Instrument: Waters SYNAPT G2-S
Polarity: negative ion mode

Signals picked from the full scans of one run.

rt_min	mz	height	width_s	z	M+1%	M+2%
10.88	465.212	5.0e2	12	-	-	-
10.90	397.225	1.1e4	9	1	17	7
10.91	421.225	4.2e3	9	1	19	7
10.95	311.168	1.8e4	18	1	20	2
10.95	323.189	2.7e3	10	1	21	-
10.95	183.012	6.3e2	13	-	-	-
10.95	477.064	3.5e2	14	-	-	-
10.95	449.070	3.4e2	12	-	-	-
10.95	495.440	3.3e2	12	-	-	-
10.97	293.179	7.5e4	10	1	14	4
10.97	441.250	5.3e3	10	1	30	7
10.97	393.104	1.0e3	11	1	40	-
10.97	378.156	5.2e2	8	-	-	-
10.97	411.093	5.1e2	18	1	45	-
10.97	461.089	4.6e2	8	-	-	-
10.97	509.239	3.2e2	10	-	-	-
10.98	361.165	2.2e3	11	1	27	9
10.98	433.094	6.9e2	11	-	-	-
10.98	377.139	4.9e2	10	-	-	-
10.98	353.134	4.3e2	12	-	-	-
11.01	128.928	1.0e3	61	-	-	-
11.03	485.276	3.3e3	10	1	29	-
11.03	351.137	8.4e2	10	-	-	-
11.05	529.302	2.0e3	9	1	28	11
11.06	573.327	9.9e2	9	1	38	-
11.10	397.330	3.9e2	4	-	-	-
11.15	709.556	3.4e2	28	-	-	-
11.17	367.215	1.8e3	11	1	23	-
11.17	333.136	3.2e2	16	-	-	-
11.19	484.868	3.3e2	7	-	-	-
11.25	145.924	4.0e2	64	-	-	-
11.25	340.203	3.7e2	23	-	-	-
11.26	668.514	3.8e2	7	-	-	-
11.30	411.240	1.2e3	11	1	20	16
11.31	405.191	7.4e2	11	-	-	-
11.31	327.189	7.2e2	11	-	-	-
11.31	667.511	6.9e2	11	-	-	-
11.31	425.107	5.2e2	18	-	-	-
11.33	337.204	1.2e4	10	1	17	-
11.33	307.194	2.2e3	16	1	20	-
11.38	325.183	2.2e4	20	1	19	7
11.38	393.169	1.1e3	18	1	32	23
11.38	184.864	4.8e2	5	-	-	-
11.38	353.140	3.3e2	14	-	-	-
11.41	264.934	4.1e2	53	-	-	-
11.45	455.265	5.8e2	11	-	-	-
11.46	397.331	1.9e3	4	1	26	-
11.48	499.292	3.2e2	10	-	-	-
11.58	381.230	5.9e3	11	1	22	7
11.58	186.114	3.3e2	25	-	-	-
11.59	349.205	9.7e2	10	-	-	-
11.59	449.216	3.1e2	18	-	-	-
11.61	397.226	5.4e2	5	-	-	-
11.65	639.479	3.2e2	14	-	-	-
11.68	426.257	5.5e2	14	-	-	-
11.68	919.698	3.8e2	10	-	-	-
11.71	351.219	9.7e2	12	1	35	-
11.74	321.209	4.8e3	14	1	17	-
11.74	737.584	5.5e2	23	-	-	-
11.76	425.255	2.2e3	14	-	-	-
11.78	341.196	5.7e2	10	-	-	-
11.78	737.593	5.0e2	15	-	-	-
11.78	695.540	3.9e2	33	-	-	-
11.79	323.207	3.5e2	6	-	-	-
11.81	407.184	5.6e2	18	-	-	-
11.81	381.371	3.5e2	12	-	-	-
11.83	411.345	6.4e2	5	1	41	-
11.83	250.145	3.2e2	10	-	-	-
11.85	339.199	6.8e3	23	-	-	-
11.85	469.281	1.1e3	15	-	-	-
11.85	183.012	3.3e2	22	-	-	-
11.86	467.407	4.1e2	11	-	-	-
11.88	723.573	6.6e2	19	1	44	-
11.88	322.892	3.2e2	33	-	-	-
11.90	340.202	1.6e3	28	1	15	-
11.93	513.306	5.9e2	12	-	-	-
11.96	681.524	5.7e2	16	1	39	-
11.99	297.155	3.8e2	14	-	-	-
12.01	557.329	4.3e2	12	-	-	-
12.01	335.224	3.9e2	36	-	-	-
12.08	395.245	5.5e2	10	-	-	-
12.13	149.994	4.8e2	8	-	-	-
12.16	381.225	4.1e2	11	-	-	-
12.16	274.884	3.5e2	19	-	-	-
12.21	365.235	9.8e2	14	-	-	-
12.25	381.230	4.7e2	25	-	-	-
12.25	186.113	3.5e2	15	-	-	-
12.29	491.355	4.8e2	30	-	-	-
12.31	439.271	3.2e2	16	-	-	-
12.34	411.345	5.5e2	5	-	-	-
12.34	264.933	5.1e2	66	-	-	-
12.36	356.157	3.8e2	18	-	-	-
12.41	193.087	8.0e2	27	-	-	-
12.43	321.210	5.9e2	8	-	-	-
12.43	312.171	4.1e2	14	-	-	-
12.43	425.362	3.7e2	7	-	-	-
12.47	465.302	7.2e2	34	-	-	-
12.49	653.497	3.6e2	14	-	-	-
12.53	640.619	8.7e2	6	1	33	-
12.54	709.555	3.5e2	20	-	-	-
12.56	409.260	7.6e2	9	-	-	-
12.58	179.072	3.8e2	5	-	-	-
12.58	333.134	3.4e2	17	-	-	-
12.59	326.186	4.0e2	17	-	-	-
12.61	681.524	4.5e2	15	1	48	-
12.63	425.361	1.5e3	6	1	38	-
12.66	542.823	3.3e2	7	-	-	-
12.67	397.224	5.4e2	41	-	-	-
12.69	201.860	3.6e2	11	-	-	-
12.71	695.541	7.6e2	12	-	-	-
12.81	283.263	4.8e2	89	-	-	-
12.89	157.011	3.9e2	24	-	-	-
12.94	209.079	5.2e2	20	-	-	-
12.96	264.935	5.6e2	10	-	-	-
13.09	653.496	5.0e2	6	-	-	-
13.09	157.013	4.0e2	13	-	-	-
13.11	168.992	3.8e2	6	-	-	-
13.13	381.229	3.6e2	28	-	-	-
13.16	439.377	1.0e3	6	-	-	-
13.26	297.153	4.9e2	27	-	-	-
13.26	326.186	4.6e2	26	-	-	-
13.27	135.971	1.8e3	5	-	-	-
13.27	129.976	7.5e2	25	-	-	-
13.27	222.840	4.1e2	3	-	-	-
13.27	218.986	3.7e2	14	-	-	-
13.27	312.171	3.2e2	29	-	-	-
13.29	134.895	3.9e3	6	1	12	53
13.29	216.854	1.4e3	4	-	-	-
13.29	248.973	1.3e3	3	-	-	-
13.29	149.994	1.2e3	4	-	-	-
13.29	238.836	1.2e3	5	-	-	-
13.29	117.929	9.3e2	4	-	-	-
13.29	102.957	5.4e2	5	-	-	-
13.29	306.823	3.9e2	4	-	-	-
13.29	125.930	3.3e2	6	-	-	-
13.29	114.935	3.2e2	5	-	-	-
13.31	112.985	6.4e3	3	-	-	-
13.31	180.973	3.8e3	4	-	-	-
13.31	238.931	1.3e3	3	-	-	-
13.31	306.917	1.2e3	6	-	-	-
13.31	322.892	7.2e2	3	-	-	-
13.31	196.948	6.6e2	3	-	-	-
13.31	474.838	3.2e2	5	-	-	-
13.34	146.923	1.2e3	5	-	-	-
13.34	242.943	1.2e3	5	-	-	-
13.36	174.956	4.8e4	5	-	-	-
13.36	130.966	1.1e4	4	-	-	-
13.36	146.961	5.2e3	4	-	-	-
13.36	192.929	4.6e3	4	-	-	-
13.36	600.771	3.5e3	6	-	-	-
13.36	189.932	2.2e3	4	-	-	-
13.36	305.917	2.1e3	4	-	-	-
13.36	337.861	2.0e3	4	-	-	-
13.36	280.891	1.8e3	8	-	-	-
13.36	468.814	1.8e3	6	1	43	-
13.36	467.817	1.7e3	4	-	-	-
13.36	339.857	1.4e3	4	-	-	-
13.36	275.900	1.4e3	6	-	-	-
13.36	145.942	1.4e3	4	-	-	-
13.36	668.758	1.3e3	4	-	-	-
13.36	485.790	9.2e2	5	-	-	-
13.39	338.858	2.7e3	11	-	-	-
13.39	429.028	3.2e2	7	-	-	-
13.41	320.885	6.7e3	14	1	12	-
13.41	276.896	1.7e3	11	-	-	-
13.41	231.932	5.8e2	17	-	-	-
13.41	184.951	3.4e2	6	-	-	-
13.41	166.924	3.4e2	28	-	-	-
13.41	451.784	3.3e2	6	-	-	-
13.42	312.854	9.0e2	11	-	-	-
13.42	294.869	7.3e2	11	-	-	-
13.42	191.930	6.3e2	11	-	-	-
13.42	465.819	5.1e2	8	-	-	-
13.42	454.816	3.7e2	12	-	-	-
13.42	100.953	3.2e2	11	-	-	-
13.42	596.771	3.2e2	6	-	-	-
13.44	146.939	5.9e3	12	1	6	-
13.44	182.897	1.0e3	11	-	-	-
13.44	164.927	8.4e2	14	-	-	-
13.44	458.781	6.7e2	8	-	-	-
13.44	538.744	5.4e2	10	-	-	-
13.44	136.863	5.0e2	14	-	-	-
13.44	440.757	4.5e2	6	-	-	-
13.44	332.804	3.8e2	6	-	-	-
13.44	420.787	3.7e2	11	-	-	-
13.44	339.838	3.6e2	12	-	-	-
13.44	464.818	3.5e2	9	-	-	-
13.44	478.769	3.4e2	7	-	-	-
13.44	246.885	3.4e2	15	-	-	-
13.46	190.928	1.3e4	9	1	5	-
13.46	336.858	7.6e3	7	-	-	-
13.46	180.899	3.7e3	7	-	-	-
13.46	466.813	2.2e3	10	-	-	-
13.46	326.829	2.0e3	7	-	-	-
13.46	116.929	1.7e3	17	-	-	-
13.46	482.786	1.6e3	7	-	-	-
13.46	303.861	1.3e3	11	-	-	-
13.46	335.860	1.2e3	10	-	-	-
13.46	408.787	1.2e3	7	-	-	-
13.46	328.826	1.1e3	6	-	-	-
13.46	188.934	1.1e3	7	-	-	-
13.46	476.774	1.1e3	8	-	-	-
13.46	170.871	1.0e3	11	-	-	-
13.46	334.862	1.0e3	6	-	-	-
13.46	612.742	7.7e2	6	-	-	-
13.46	292.868	7.6e2	9	-	-	-
13.46	408.821	6.9e2	14	-	-	-
13.46	472.753	5.3e2	5	-	-	-
13.46	318.890	5.2e2	15	-	-	-
13.46	330.827	5.1e2	11	-	-	-
13.46	628.714	5.1e2	5	-	-	-
13.46	470.790	4.6e2	15	-	-	-
13.46	472.830	4.6e2	12	-	-	-
13.46	618.757	4.5e2	8	-	-	-
13.46	462.798	4.5e2	4	-	-	-
13.46	488.764	4.4e2	7	-	-	-
13.46	138.907	4.3e2	7	-	-	-
13.46	494.785	4.3e2	5	-	-	-
13.46	338.838	4.3e2	5	-	-	-
13.46	474.755	3.9e2	7	-	-	-
13.46	324.834	3.8e2	6	-	-	-
13.46	454.786	3.7e2	11	-	-	-
13.46	297.826	3.6e2	11	-	-	-
13.46	296.845	3.3e2	12	-	-	-
13.47	102.949	3.3e3	12	-	-	-
13.47	340.834	2.6e3	11	1	20	30
13.47	310.857	1.8e3	11	1	18	-
13.47	554.716	1.1e3	6	-	-	-
13.47	136.910	1.1e3	10	-	-	-
13.47	187.942	9.3e2	12	-	-	-
13.47	294.829	8.9e2	11	-	-	-
13.47	126.881	8.8e2	8	-	-	-
13.47	308.862	8.6e2	12	-	-	-
13.47	324.862	7.9e2	22	-	-	-
13.47	128.878	7.2e2	13	-	-	-
13.47	172.867	7.1e2	12	-	-	-
13.47	486.762	7.0e2	6	-	-	-
13.47	486.783	6.2e2	11	-	-	-
13.47	421.794	5.6e2	8	-	-	-
13.47	556.715	5.5e2	11	-	-	-
13.47	230.883	4.1e2	5	-	-	-
13.47	622.703	3.9e2	6	-	-	-
13.47	508.743	3.8e2	7	-	-	-
13.47	478.780	3.3e2	4	-	-	-
13.49	162.839	1.8e3	7	-	-	-
13.49	160.842	1.7e3	9	-	-	-
13.49	262.858	1.1e3	16	-	-	-
13.49	184.877	1.1e3	10	-	-	-
13.49	484.789	7.0e2	13	-	-	-
13.49	456.785	7.0e2	11	-	-	-
13.49	196.921	6.5e2	17	-	-	-
13.49	164.836	5.9e2	10	-	-	-
13.49	221.841	5.2e2	31	-	-	-
13.49	316.870	5.1e2	10	-	-	-
13.49	250.839	4.5e2	10	-	-	-
13.49	316.800	4.4e2	6	-	-	-
13.49	398.757	4.2e2	4	-	-	-
13.49	371.847	3.7e2	11	-	-	-
13.51	132.868	7.4e2	17	-	-	-
13.51	258.915	6.6e2	22	-	-	-
13.51	186.874	4.2e2	10	-	-	-
13.51	404.844	3.9e2	13	-	-	-
13.51	144.923	3.7e2	11	-	-	-
13.53	194.905	2.6e3	18	1	15	-
13.53	150.915	1.5e3	18	-	-	-
13.53	296.616	1.1e3	7	-	-	-
13.53	166.910	1.1e3	15	-	-	-
13.53	134.866	9.7e2	18	-	-	-
13.53	453.785	7.5e2	13	-	-	-
13.53	219.845	7.4e2	10	-	-	-
13.53	305.859	4.5e2	14	-	-	-
13.53	295.831	3.2e2	9	-	-	-
13.54	240.910	1.5e3	20	-	-	-
13.54	521.769	5.9e2	11	-	-	-
13.54	492.769	3.6e2	8	-	-	-
13.57	411.976	7.1e2	14	-	-	-
13.57	148.900	3.9e2	20	-	-	-
13.57	326.901	3.8e2	15	-	-	-
13.59	307.855	2.7e3	17	-	-	-
13.59	263.865	1.6e3	20	-	-	-
13.59	185.884	4.6e2	32	-	-	-
13.59	309.858	4.1e2	30	-	-	-
13.61	437.812	8.6e2	13	-	-	-
13.61	217.861	6.6e2	17	-	-	-
13.61	443.829	3.4e2	19	-	-	-
13.62	182.922	4.8e2	12	-	-	-
13.62	407.812	4.5e2	16	-	-	-
13.62	261.871	3.2e2	10	-	-	-
13.64	339.826	4.5e2	16	-	-	-
13.64	441.789	3.5e2	9	-	-	-
13.64	230.879	3.3e2	11	-	-	-
13.66	240.903	4.7e2	16	-	-	-
13.66	173.870	4.4e2	15	-	-	-
13.66	311.832	3.6e2	27	-	-	-
13.66	392.849	3.3e2	15	-	-	-
13.66	369.859	3.2e2	20	-	-	-
13.67	225.897	6.1e2	24	-	-	-
13.67	178.978	5.2e2	16	-	-	-
13.67	350.857	3.7e2	12	-	-	-
13.67	233.930	3.6e2	39	-	-	-
13.67	231.871	3.2e2	14	-	-	-
13.69	229.874	5.9e2	18	-	-	-
13.69	276.898	5.0e2	8	-	-	-
13.69	149.908	3.4e2	21	-	-	-
13.71	420.839	8.4e2	45	-	-	-
13.71	437.809	6.1e2	8	-	-	-
13.71	498.779	4.0e2	17	-	-	-
13.73	145.931	7.1e3	41	-	-	-
13.73	352.852	2.4e3	27	-	-	-
13.73	207.931	2.0e3	47	1	9	11
13.73	356.829	8.3e2	39	1	39	-
13.73	206.973	6.5e2	29	-	-	-
13.73	283.263	6.4e2	31	-	-	-
13.73	505.800	3.8e2	17	-	-	-
13.75	101.941	1.2e3	35	-	-	-
13.75	163.941	7.2e2	37	-	-	-
13.75	135.902	7.1e2	16	-	-	-
13.75	294.830	5.6e2	11	-	-	-
13.75	127.870	4.9e2	13	-	-	-
13.75	482.809	4.4e2	35	-	-	-
13.75	215.868	3.4e2	38	-	-	-
13.77	235.926	3.7e3	39	1	11	-
13.77	161.926	5.9e2	40	-	-	-
13.79	421.841	3.3e2	24	-	-	-
13.81	291.883	9.6e2	10	-	-	-
13.81	365.882	8.6e2	28	-	-	-
13.81	167.918	5.3e2	26	-	-	-
13.81	323.854	5.2e2	28	-	-	-
13.81	278.852	4.7e2	12	-	-	-
13.81	261.849	3.5e2	33	-	-	-
13.84	137.899	3.5e2	17	-	-	-
13.86	143.935	5.1e2	16	-	-	-
13.86	446.158	4.0e2	14	-	-	-
13.87	211.908	4.4e2	25	-	-	-
13.87	350.860	3.6e2	12	-	-	-
13.89	135.903	6.1e2	10	-	-	-
13.94	195.913	1.1e3	63	-	-	-
13.94	243.880	5.1e2	74	-	-	-
13.94	125.873	4.5e2	28	-	-	-
13.95	437.813	4.6e2	13	-	-	-
13.97	482.811	6.5e2	8	-	-	-
13.99	117.936	4.4e2	10	-	-	-
13.99	247.893	4.2e2	38	-	-	-
14.01	488.824	3.3e2	19	-	-	-
14.02	359.869	4.0e2	35	-	-	-
14.02	278.854	3.3e2	9	-	-	-
14.06	424.816	4.6e2	9	-	-	-
14.06	339.865	3.5e2	9	-	-	-
14.09	427.855	3.5e2	24	-	-	-
14.12	248.960	4.4e2	16	-	-	-
14.22	311.169	3.4e2	6	-	-	-
14.26	323.856	4.8e2	10	-	-	-
14.41	365.887	4.2e2	5	-	-	-
14.46	240.903	3.6e2	11	-	-	-
14.50	365.883	4.8e2	28	-	-	-
14.50	323.853	3.4e2	19	-	-	-
14.54	307.858	4.8e2	10	-	-	-
14.57	178.977	4.2e2	20	-	-	-
14.72	323.855	3.6e2	21	-	-	-
14.81	206.972	5.7e2	15	-	-	-
